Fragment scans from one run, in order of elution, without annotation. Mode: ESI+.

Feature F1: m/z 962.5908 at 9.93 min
(962.5901 1.000)
(683.3604 0.084)
(681.3453 0.071)
(684.3651 0.026)
(682.3501 0.019)
(799.5322 0.012)

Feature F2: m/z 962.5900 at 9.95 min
(962.5902 1.000)
(681.3481 0.085)
(683.3623 0.075)
(684.3651 0.026)
(682.3520 0.024)
(799.5314 0.019)

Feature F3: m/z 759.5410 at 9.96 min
(393.2979 1.000)
(184.0729 0.970)
(757.5196 0.314)
(394.3021 0.165)
(758.0161 0.156)
(759.5394 0.131)
(329.1591 0.099)
(337.2735 0.091)
(601.5213 0.081)
(107.0867 0.075)
(95.0856 0.062)
(267.1575 0.059)
(307.2787 0.059)
(389.2751 0.052)

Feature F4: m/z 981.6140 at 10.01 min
(981.6119 1.000)
(699.3641 0.040)
(736.5291 0.019)
(979.5901 0.018)
(163.0369 0.016)
(282.2779 0.015)
(537.3320 0.014)
(599.5135 0.013)

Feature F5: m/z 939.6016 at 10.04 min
(939.6052 1.000)
(800.5174 0.056)
(736.5348 0.034)
(741.4557 0.029)
(801.5281 0.027)
(337.2713 0.025)
(389.2705 0.023)
(146.9805 0.021)
(109.1011 0.018)
(335.2356 0.018)
(937.6436 0.017)

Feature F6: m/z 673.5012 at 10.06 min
(673.5026 1.000)
(671.4859 0.167)
(184.0740 0.090)
(575.4996 0.085)
(337.2360 0.059)
(576.5079 0.033)
(577.5156 0.026)
(393.2569 0.021)
(321.2397 0.018)
(377.2657 0.016)
(263.2365 0.014)
(375.2535 0.013)
(338.2375 0.013)
(337.2746 0.012)

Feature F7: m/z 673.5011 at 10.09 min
(673.5016 1.000)
(671.4855 0.215)
(575.5051 0.113)
(184.0735 0.103)
(337.2351 0.052)
(576.5059 0.050)
(577.5181 0.048)
(393.2596 0.044)
(338.2403 0.028)
(185.0764 0.023)
(375.2502 0.019)
(337.2758 0.019)
(263.2373 0.019)
(313.2749 0.018)

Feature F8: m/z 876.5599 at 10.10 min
(573.4877 1.000)
(574.4916 0.444)
(188.0910 0.152)
(575.4938 0.097)
(283.0187 0.059)
(206.1019 0.038)
(286.0680 0.037)
(220.0369 0.037)
(876.5609 0.035)
(304.0776 0.031)
(858.5521 0.031)
(95.0857 0.020)
(261.2218 0.018)
(792.5189 0.018)

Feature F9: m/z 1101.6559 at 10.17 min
(1101.6548 1.000)
(845.4044 0.015)
(313.2748 0.014)
(821.4075 0.014)
(846.4228 0.013)

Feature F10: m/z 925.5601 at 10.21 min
(326.0618 1.000)
(290.0406 0.327)
(925.5602 0.227)
(206.0184 0.145)
(308.0514 0.128)
(719.4627 0.110)
(621.4869 0.108)
(599.5061 0.096)
(327.0649 0.087)
(888.5361 0.069)
(164.0083 0.057)
(720.4683 0.054)
(228.0847 0.050)
(622.4904 0.045)

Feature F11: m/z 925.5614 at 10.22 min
(326.0616 1.000)
(290.0409 0.389)
(925.5594 0.220)
(308.0511 0.156)
(206.0189 0.126)
(719.4614 0.126)
(621.4861 0.118)
(599.5013 0.093)
(327.0652 0.090)
(888.5374 0.070)
(720.4664 0.050)
(228.0851 0.049)
(164.0079 0.046)
(622.4899 0.046)

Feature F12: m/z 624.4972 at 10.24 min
(622.0298 1.000)
(540.0071 0.131)
(624.4976 0.093)
(477.9903 0.051)
(558.0173 0.042)
(475.9945 0.032)
(393.9716 0.031)
(455.9884 0.029)
(413.9768 0.021)
(415.9727 0.019)
(319.2249 0.017)
(331.9543 0.017)
(541.0102 0.015)
(351.9605 0.011)

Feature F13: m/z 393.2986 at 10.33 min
(393.2982 1.000)
(281.1701 0.111)
(391.2494 0.081)
(223.0909 0.074)
(209.0772 0.067)
(235.1285 0.066)
(323.1418 0.062)
(221.1169 0.052)
(335.1464 0.050)
(391.2056 0.050)
(391.1499 0.048)

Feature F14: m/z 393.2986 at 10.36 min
(393.2986 1.000)
(209.0786 0.094)
(391.1976 0.086)
(391.2460 0.077)
(221.1160 0.065)
(391.1527 0.057)
(193.0860 0.056)
(167.0673 0.054)
(237.1082 0.054)
(253.1391 0.054)

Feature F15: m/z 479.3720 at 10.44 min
(479.3698 1.000)
(477.2903 0.114)
(237.1074 0.074)
(293.1788 0.072)
(123.0400 0.072)
(233.1152 0.069)
(477.2077 0.061)
(477.3555 0.061)
(295.1506 0.049)
(307.1496 0.049)
(223.0916 0.048)
(238.1127 0.045)
(195.1008 0.044)
(181.0848 0.043)

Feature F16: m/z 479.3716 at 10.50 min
(479.3713 1.000)
(173.0209 0.305)
(257.2148 0.189)
(439.3211 0.114)
(251.1249 0.086)
(477.3208 0.084)
(237.1075 0.083)
(477.2570 0.073)
(123.0402 0.055)
(121.0625 0.053)
(307.1522 0.050)
(279.1935 0.044)
(295.1524 0.044)
(223.1680 0.043)

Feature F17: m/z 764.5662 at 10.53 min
(764.5654 1.000)
(393.3029 0.096)
(184.0736 0.095)
(535.2874 0.087)
(483.2578 0.049)
(620.4692 0.037)
(761.4949 0.033)
(337.2798 0.031)
(211.1004 0.030)
(300.2882 0.028)
(762.5223 0.027)
(761.5402 0.025)
(261.2229 0.023)
(545.4522 0.021)

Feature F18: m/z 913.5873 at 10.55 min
(913.5890 1.000)
(613.5222 0.082)
(657.3484 0.035)
(614.5319 0.026)
(326.0594 0.025)
(909.5394 0.025)
(615.5148 0.024)
(685.3634 0.024)

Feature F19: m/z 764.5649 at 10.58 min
(764.5654 1.000)
(262.2529 0.106)
(184.0717 0.044)
(393.2934 0.034)
(588.5411 0.029)
(570.5275 0.027)
(250.2519 0.025)
(280.2581 0.020)
(245.2322 0.019)
(762.4825 0.016)
(762.5458 0.015)
(750.6008 0.015)
(761.5577 0.014)
(161.1331 0.013)

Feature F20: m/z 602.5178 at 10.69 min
(322.2742 1.000)
(306.2802 0.901)
(321.2413 0.363)
(307.2840 0.223)
(323.2767 0.219)
(324.2878 0.178)
(304.2633 0.165)
(340.2852 0.145)
(319.2241 0.110)
(305.2654 0.056)
(599.4635 0.051)
(224.1980 0.048)
(261.2221 0.040)
(95.0858 0.037)

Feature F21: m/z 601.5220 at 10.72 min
(601.5284 1.000)
(322.2747 0.494)
(321.2413 0.203)
(599.5026 0.185)
(319.2281 0.160)
(340.2838 0.126)
(306.2815 0.114)
(323.2780 0.068)
(304.2660 0.064)
(163.0388 0.053)
(598.4783 0.050)
(307.2849 0.043)
(324.2893 0.042)
(320.2275 0.039)

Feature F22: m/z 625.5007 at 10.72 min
(622.0294 1.000)
(623.0328 0.261)
(540.0065 0.128)
(625.5005 0.065)
(477.9901 0.049)
(558.0179 0.044)
(393.9727 0.034)
(475.9952 0.031)
(344.2561 0.029)
(541.0101 0.028)
(455.9893 0.026)
(331.9539 0.018)
(415.9736 0.018)
(413.9774 0.016)

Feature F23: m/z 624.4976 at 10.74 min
(622.0293 1.000)
(540.0065 0.119)
(477.9911 0.043)
(624.4984 0.041)
(558.0175 0.039)
(393.9708 0.028)
(475.9942 0.024)
(455.9883 0.021)
(415.9738 0.017)
(413.9781 0.016)
(541.0098 0.015)
(344.2568 0.013)
(331.9553 0.012)

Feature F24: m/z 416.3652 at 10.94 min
(151.0755 1.000)
(416.3657 0.303)
(191.1066 0.276)
(150.0677 0.220)
(152.0810 0.147)
(177.0913 0.061)
(123.0805 0.041)
(164.0824 0.031)
(122.0724 0.031)
(205.1229 0.028)
(137.0601 0.027)
(138.0671 0.021)
(135.0807 0.017)
(173.0953 0.014)

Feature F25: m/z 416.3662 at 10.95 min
(151.0753 1.000)
(191.1066 0.208)
(150.0676 0.191)
(416.3647 0.190)
(152.0803 0.184)
(177.0924 0.055)
(192.1105 0.042)
(123.0804 0.038)
(122.0722 0.037)
(164.0822 0.036)
(205.1226 0.028)
(138.0672 0.016)
(137.0596 0.015)
(153.0866 0.015)

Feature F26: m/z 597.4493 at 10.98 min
(597.4501 1.000)
(595.3802 0.016)
(123.0412 0.010)
(317.2123 0.010)
(95.0829 0.009)
(197.0832 0.008)
(235.1325 0.008)
(595.3080 0.007)
(321.2377 0.007)
(181.0844 0.007)
(295.1481 0.006)
(237.1123 0.006)

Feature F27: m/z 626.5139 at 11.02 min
(623.0330 1.000)
(626.5128 0.570)
(624.0346 0.315)
(541.0083 0.120)
(346.2725 0.055)
(321.2413 0.041)
(559.0187 0.036)
(393.9750 0.029)
(540.0077 0.029)
(478.9959 0.027)
(456.9912 0.025)
(476.9966 0.024)
(542.0117 0.024)
(353.9555 0.021)

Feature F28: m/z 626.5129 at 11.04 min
(623.0316 1.000)
(626.5139 0.762)
(624.0344 0.294)
(541.0094 0.130)
(346.2711 0.098)
(559.0211 0.058)
(478.9925 0.040)
(622.0253 0.039)
(540.0068 0.037)
(319.2253 0.034)
(542.0093 0.032)
(456.9910 0.029)
(477.9933 0.026)
(477.0000 0.024)

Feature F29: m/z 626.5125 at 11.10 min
(623.0325 1.000)
(624.0330 0.284)
(626.5134 0.279)
(541.0086 0.108)
(478.9935 0.052)
(559.0174 0.048)
(340.2929 0.048)
(540.0118 0.043)
(319.2247 0.043)
(344.2562 0.042)
(605.5358 0.024)
(477.9941 0.023)
(542.0140 0.023)
(622.0278 0.022)

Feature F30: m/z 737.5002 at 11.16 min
(599.5049 1.000)
(600.5079 0.292)
(177.0548 0.151)
(263.2376 0.095)
(337.2742 0.057)
(163.0394 0.046)
(306.2797 0.046)
(601.5121 0.043)
(123.1165 0.043)
(95.0863 0.036)
(109.1015 0.034)
(145.0296 0.025)
(81.0699 0.025)
(178.0570 0.019)

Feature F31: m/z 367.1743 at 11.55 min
(237.1099 1.000)
(365.1946 0.521)
(123.0427 0.519)
(209.0774 0.417)
(295.1586 0.404)
(223.0986 0.337)
(365.1493 0.312)
(135.0788 0.252)
(179.0676 0.252)
(179.1040 0.239)
(197.0783 0.217)
(309.1444 0.207)
(312.1891 0.207)
(365.1084 0.204)

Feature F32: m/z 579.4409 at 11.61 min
(579.4404 1.000)
(301.2124 0.056)
(123.0399 0.029)
(576.4187 0.024)
(577.4009 0.022)
(295.1499 0.022)
(577.3155 0.021)
(323.1896 0.017)
(277.1425 0.015)
(293.1723 0.015)
(295.1151 0.014)
(577.4470 0.014)
(302.2258 0.013)

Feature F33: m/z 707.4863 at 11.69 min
(639.4993 1.000)
(640.5021 0.527)
(641.5012 0.155)
(705.5306 0.080)
(705.4756 0.065)
(329.1604 0.043)
(181.0861 0.041)
(295.1485 0.035)
(704.4600 0.035)
(705.3685 0.034)
(123.0421 0.030)
(255.1269 0.029)

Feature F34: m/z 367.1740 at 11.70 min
(365.1948 1.000)
(367.1758 0.800)
(123.0433 0.558)
(181.0847 0.476)
(293.1343 0.327)
(223.0957 0.268)
(311.1980 0.253)
(237.1225 0.248)
(295.1516 0.225)

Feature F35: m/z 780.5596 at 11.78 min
(184.0739 1.000)
(780.5526 0.131)
(185.0777 0.105)
(186.0761 0.030)
(365.1904 0.028)

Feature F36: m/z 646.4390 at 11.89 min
(577.4443 1.000)
(578.4510 0.354)
(355.2867 0.213)
(377.2667 0.157)
(439.3821 0.117)
(123.0408 0.076)
(579.4460 0.076)
(356.2894 0.075)
(181.0868 0.051)
(440.3863 0.051)
(183.1789 0.050)
(251.1251 0.046)
(577.3654 0.040)
(391.2070 0.039)

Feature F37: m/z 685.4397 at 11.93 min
(685.4372 1.000)
(681.9651 0.056)
(683.5965 0.026)
(682.4682 0.025)
(683.4291 0.023)
(181.0815 0.019)
(123.0422 0.018)
(667.7980 0.018)
(329.1509 0.013)
(682.9737 0.012)
(179.0691 0.010)
(195.0988 0.010)
(683.5433 0.010)
(683.3481 0.010)

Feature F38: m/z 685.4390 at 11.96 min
(685.4388 1.000)

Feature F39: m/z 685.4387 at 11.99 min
(685.4384 1.000)

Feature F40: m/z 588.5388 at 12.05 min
(306.2805 1.000)
(308.2963 0.460)
(307.2839 0.207)
(324.2941 0.155)
(326.3058 0.132)
(309.2984 0.110)
(237.1099 0.049)
(325.2913 0.043)
(181.0843 0.041)
(123.0407 0.038)
(209.0794 0.036)
(327.3147 0.031)
(62.0633 0.028)
(585.4832 0.025)

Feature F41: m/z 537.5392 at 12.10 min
(282.2814 1.000)
(283.2849 0.241)
(299.3075 0.223)
(281.2961 0.193)
(300.3115 0.052)
(537.5364 0.033)
(284.2903 0.021)
(310.3135 0.015)
(254.2493 0.013)

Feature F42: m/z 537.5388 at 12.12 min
(282.2812 1.000)
(283.2842 0.208)
(299.3072 0.183)
(281.2964 0.166)
(300.3092 0.037)
(284.2862 0.024)
(537.5372 0.021)

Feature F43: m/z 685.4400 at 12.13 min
(615.4980 1.000)
(685.4398 0.566)
(616.5027 0.316)
(617.5047 0.093)
(90.9776 0.037)
(683.4343 0.032)
(123.0431 0.028)
(137.0573 0.023)
(323.1545 0.020)
(385.1823 0.017)
(195.0979 0.016)
(618.5162 0.016)
(683.3627 0.016)
(183.0603 0.015)

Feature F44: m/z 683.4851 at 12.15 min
(615.4991 1.000)
(616.5048 0.402)
(617.4999 0.087)
(123.0430 0.039)
(681.9715 0.030)
(681.3324 0.028)
(179.0671 0.027)
(681.4570 0.026)
(285.1281 0.024)
(618.5046 0.023)
(90.9762 0.023)
(237.1184 0.022)
(193.0817 0.021)
(209.0877 0.020)

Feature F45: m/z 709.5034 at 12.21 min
(641.5168 1.000)
(642.5172 0.458)
(643.5213 0.102)
(707.4859 0.048)
(293.1425 0.019)
(193.0867 0.017)
(421.2372 0.016)
(707.3993 0.016)
(325.2167 0.015)
(90.9782 0.014)
(465.2554 0.013)
(123.0425 0.013)
(211.0894 0.013)
(367.1796 0.013)

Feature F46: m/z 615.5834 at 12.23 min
(615.5839 1.000)
(123.0439 0.045)
(197.0790 0.031)
(217.1003 0.030)
(613.5410 0.027)
(253.1071 0.024)
(237.1098 0.023)
(255.1198 0.021)
(209.0817 0.020)
(193.0844 0.020)
(181.0863 0.020)
(265.1046 0.019)
(612.8323 0.018)
(329.1629 0.017)

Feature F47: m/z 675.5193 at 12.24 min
(675.5208 1.000)
(209.1165 0.317)
(673.3787 0.242)
(475.3452 0.186)
(489.3988 0.115)
(447.3122 0.102)
(467.4161 0.095)
(615.5001 0.088)
(123.0432 0.065)
(673.4852 0.062)
(476.3435 0.058)
(453.3524 0.055)
(169.1218 0.050)
(448.3182 0.050)

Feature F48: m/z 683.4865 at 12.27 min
(615.4992 1.000)
(616.5012 0.491)
(617.4952 0.060)
(197.0813 0.054)
(615.5794 0.054)
(680.4775 0.047)
(681.3475 0.046)
(267.1200 0.042)
(365.1958 0.036)
(681.5391 0.035)
(313.2809 0.034)
(680.6201 0.032)

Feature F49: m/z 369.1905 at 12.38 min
(123.0429 1.000)
(237.1089 0.878)
(369.1880 0.831)
(181.0857 0.730)
(367.1750 0.645)
(367.2075 0.553)
(311.1462 0.485)
(163.0753 0.409)
(193.0851 0.401)
(251.1251 0.363)
(183.0644 0.333)
(137.0582 0.325)

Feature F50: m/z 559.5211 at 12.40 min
(559.5189 1.000)
(557.4954 0.096)
(197.0796 0.089)
(557.4001 0.072)
(123.0433 0.069)
(557.4474 0.062)
(557.3609 0.049)
(239.1292 0.042)
(181.0857 0.040)
(237.1102 0.039)
(283.1170 0.037)
(193.0814 0.035)
(295.1517 0.035)

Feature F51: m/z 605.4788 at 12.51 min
(605.4776 1.000)
(383.3184 0.266)
(405.2997 0.155)
(439.3822 0.146)
(461.3629 0.083)
(384.3221 0.072)
(183.1747 0.062)
(440.3874 0.054)
(127.1138 0.048)
(406.3014 0.035)
(184.1786 0.035)
(109.1026 0.031)
(603.4490 0.021)
(603.4179 0.021)

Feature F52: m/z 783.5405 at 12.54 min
(184.0741 1.000)
(783.5339 0.669)
(185.0767 0.071)
(781.7871 0.051)
(780.5572 0.049)
(781.5673 0.029)
(312.2949 0.021)

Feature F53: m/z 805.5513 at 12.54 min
(805.5504 1.000)
(619.4709 0.117)
(802.5389 0.075)
(620.4773 0.061)
(146.9823 0.058)
(803.5433 0.052)
(123.0412 0.040)
(439.3877 0.037)

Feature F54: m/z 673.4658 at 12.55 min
(605.4784 1.000)
(606.4816 0.374)
(383.3170 0.120)
(607.4880 0.119)
(123.0412 0.093)
(405.3036 0.082)
(439.3757 0.081)
(183.1739 0.054)
(195.1000 0.054)
(461.3572 0.043)
(127.1123 0.041)
(671.3932 0.041)
(462.3710 0.037)
(181.0829 0.037)

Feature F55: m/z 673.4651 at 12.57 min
(605.4800 1.000)
(606.4825 0.440)
(607.4839 0.125)
(405.2983 0.108)
(183.1737 0.086)
(377.2776 0.078)
(383.3167 0.056)
(467.4163 0.053)
(670.4240 0.050)
(671.3688 0.049)
(123.0418 0.048)
(671.6020 0.039)
(249.1122 0.038)
(355.2897 0.036)

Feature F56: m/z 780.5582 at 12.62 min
(184.0748 1.000)
(780.5551 0.090)
(185.0763 0.090)
(211.0936 0.020)
(86.0972 0.016)
(251.1247 0.013)
(217.1052 0.013)

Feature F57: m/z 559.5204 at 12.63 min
(559.5200 1.000)
(123.0426 0.084)
(557.4497 0.054)
(181.0856 0.049)
(211.0908 0.045)
(557.3646 0.043)
(217.1067 0.043)
(209.0762 0.040)
(177.0908 0.033)
(255.1313 0.032)
(557.2617 0.031)
(473.3977 0.028)

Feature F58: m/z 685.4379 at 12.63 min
(685.4428 1.000)
(683.6330 0.134)
(123.0442 0.063)
(683.4338 0.059)
(255.1193 0.049)
(237.1059 0.043)
(124.0488 0.037)

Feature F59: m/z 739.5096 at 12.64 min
(739.5106 1.000)
(599.5087 0.066)
(600.5067 0.034)
(196.0673 0.029)
(335.1480 0.024)
(737.5067 0.022)
(337.2007 0.021)
(736.5057 0.021)
(142.9482 0.020)
(197.0816 0.020)
(737.2756 0.018)

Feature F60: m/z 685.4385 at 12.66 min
(685.4384 1.000)
(683.6326 0.169)
(123.0429 0.081)
(683.3730 0.080)
(251.1214 0.066)
(195.0975 0.057)
(193.0847 0.055)
(295.1437 0.055)
(197.0767 0.053)
(683.4402 0.053)
(137.0584 0.051)
(217.1060 0.048)
(329.1578 0.044)
(293.1274 0.044)

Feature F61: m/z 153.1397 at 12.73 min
(153.1393 1.000)
(125.1083 0.131)
(96.0800 0.062)
(112.1006 0.044)
(111.0927 0.043)

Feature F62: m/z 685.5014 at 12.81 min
(617.5146 1.000)
(618.5181 0.369)
(619.5252 0.085)
(683.4453 0.044)
(90.9786 0.041)
(137.0591 0.033)
(683.5444 0.033)
(123.0424 0.031)
(181.0864 0.031)
(179.0742 0.027)
(683.6426 0.025)
(301.2140 0.025)
(381.1982 0.023)
(183.0657 0.023)

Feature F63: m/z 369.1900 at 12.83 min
(123.0420 1.000)
(223.0934 0.919)
(293.1354 0.726)
(197.0758 0.721)
(183.0660 0.714)
(237.1142 0.714)
(221.1183 0.683)
(139.0714 0.590)
(179.1058 0.546)
(221.0827 0.528)
(181.0853 0.503)

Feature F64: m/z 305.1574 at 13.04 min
(305.1581 1.000)
(303.1423 0.174)
(91.0534 0.060)
(212.2402 0.054)
(219.1360 0.039)
(167.9944 0.037)

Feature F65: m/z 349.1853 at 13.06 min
(349.1844 1.000)
(347.1708 0.102)
(268.0599 0.053)
(235.0961 0.043)
(293.1355 0.042)

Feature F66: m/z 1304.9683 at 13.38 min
(701.9609 1.000)
(703.9599 0.433)
(683.9493 0.203)
(1304.9723 0.198)
(711.9575 0.187)
(702.9670 0.162)
(685.9446 0.095)
(713.9568 0.078)
(684.9577 0.051)
(712.9579 0.039)
(704.9682 0.036)
(622.0280 0.030)
(681.9581 0.021)
(686.9614 0.021)

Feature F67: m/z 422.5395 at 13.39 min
(131.0016 1.000)
(149.0121 0.751)
(167.0200 0.220)
(214.9173 0.144)
(112.9898 0.131)
(134.9935 0.119)
(355.1945 0.102)
(274.9324 0.090)
(174.8992 0.076)
(393.9700 0.073)
(295.1927 0.071)
(232.9296 0.065)
(377.0138 0.065)

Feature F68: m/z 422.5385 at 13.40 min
(131.0017 1.000)
(149.0120 0.301)
(167.0230 0.146)
(98.9764 0.114)
(174.9000 0.098)
(413.9763 0.098)
(112.9920 0.090)
(214.9181 0.071)
(291.9323 0.070)
(290.9338 0.066)
(230.8907 0.062)
(82.9813 0.060)
(245.9302 0.057)
(232.9268 0.056)

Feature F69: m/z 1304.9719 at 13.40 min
(701.9611 1.000)
(703.9583 0.423)
(683.9515 0.220)
(711.9569 0.184)
(1304.9746 0.179)
(702.9684 0.159)
(685.9454 0.096)
(713.9598 0.074)
(704.9637 0.071)
(622.0336 0.025)
(705.9764 0.023)
(714.9617 0.017)
(681.9575 0.014)
(712.9481 0.013)

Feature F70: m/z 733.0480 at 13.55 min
(644.0109 1.000)
(622.0309 0.477)
(131.0018 0.177)
(115.0370 0.116)
(645.0176 0.107)
(149.0118 0.096)
(377.0180 0.094)
(623.0362 0.060)
(602.0204 0.059)
(624.0261 0.022)
(167.0200 0.021)
(646.0164 0.020)

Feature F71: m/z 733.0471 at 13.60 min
(644.0098 1.000)
(622.0320 0.450)
(115.0371 0.170)
(131.0013 0.160)
(645.0136 0.124)
(377.0189 0.096)
(149.0119 0.092)
(623.0326 0.069)
(602.0219 0.051)
(697.9863 0.027)
(112.9924 0.024)
(646.0209 0.021)
(167.0277 0.020)
(223.0503 0.020)

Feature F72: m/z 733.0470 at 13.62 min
(644.0106 1.000)
(622.0325 0.527)
(131.0016 0.237)
(149.0115 0.151)
(377.0152 0.141)
(115.0370 0.123)
(645.0165 0.116)
(602.0145 0.051)
(167.0228 0.050)
(623.0342 0.048)
(112.9913 0.036)
(641.0013 0.028)
(582.0203 0.020)
(386.0271 0.017)

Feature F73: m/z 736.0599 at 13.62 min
(644.0099 1.000)
(622.0307 0.424)
(131.0016 0.203)
(645.0125 0.168)
(377.0179 0.157)
(149.0121 0.113)
(115.0356 0.107)
(623.0309 0.077)
(602.0244 0.060)
(167.0201 0.031)
(582.0361 0.024)
(621.9330 0.024)
(397.0264 0.023)
(646.0115 0.022)

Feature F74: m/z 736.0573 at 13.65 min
(644.0105 1.000)
(622.0294 0.501)
(131.0014 0.187)
(645.0113 0.156)
(149.0130 0.132)
(115.0355 0.117)
(377.0207 0.114)
(623.0308 0.070)
(602.0249 0.063)
(540.0033 0.027)
(223.0491 0.026)
(386.0204 0.021)
(603.0189 0.021)
(582.0282 0.019)

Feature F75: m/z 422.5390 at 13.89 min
(131.0023 1.000)
(149.0117 0.616)
(167.0221 0.268)
(112.9912 0.260)
(415.9717 0.126)
(393.9720 0.117)
(132.0051 0.098)
(351.9568 0.081)
(331.9526 0.076)
(98.9740 0.075)
(377.0112 0.074)

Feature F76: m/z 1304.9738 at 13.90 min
(701.9622 1.000)
(703.9615 0.396)
(1304.9697 0.223)
(702.9629 0.190)
(683.9506 0.172)
(711.9593 0.167)
(713.9529 0.117)
(685.9576 0.114)
(704.9536 0.059)
(684.9586 0.037)
(681.9564 0.034)
(602.0266 0.029)

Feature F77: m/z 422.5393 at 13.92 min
(131.0009 1.000)
(149.0120 0.511)
(112.9915 0.239)
(393.9702 0.131)
(415.9726 0.114)
(167.0226 0.110)
(98.9765 0.110)
(90.9771 0.073)
(134.9924 0.064)
(248.8996 0.060)
(208.9545 0.058)
(269.9302 0.053)

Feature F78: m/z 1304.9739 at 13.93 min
(701.9595 1.000)
(703.9609 0.402)
(711.9536 0.184)
(1304.9720 0.172)
(683.9548 0.162)
(685.9520 0.111)
(702.9633 0.105)
(704.9668 0.056)
(713.9596 0.052)
(684.9609 0.030)
(712.9534 0.029)
(686.9596 0.023)
(644.0011 0.019)
(681.9615 0.018)

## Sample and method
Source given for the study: food metagenome
Instrument: maXis
Preparation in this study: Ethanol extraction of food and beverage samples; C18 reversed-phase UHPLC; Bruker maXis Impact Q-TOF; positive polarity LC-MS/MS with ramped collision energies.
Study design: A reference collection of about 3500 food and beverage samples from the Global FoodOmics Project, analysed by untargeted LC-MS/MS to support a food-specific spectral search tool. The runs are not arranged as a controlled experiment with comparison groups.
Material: food and beverage
Extract: ethanol
Method: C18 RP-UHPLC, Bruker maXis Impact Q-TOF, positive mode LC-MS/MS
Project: Global Foodomics dataset 3500
Repository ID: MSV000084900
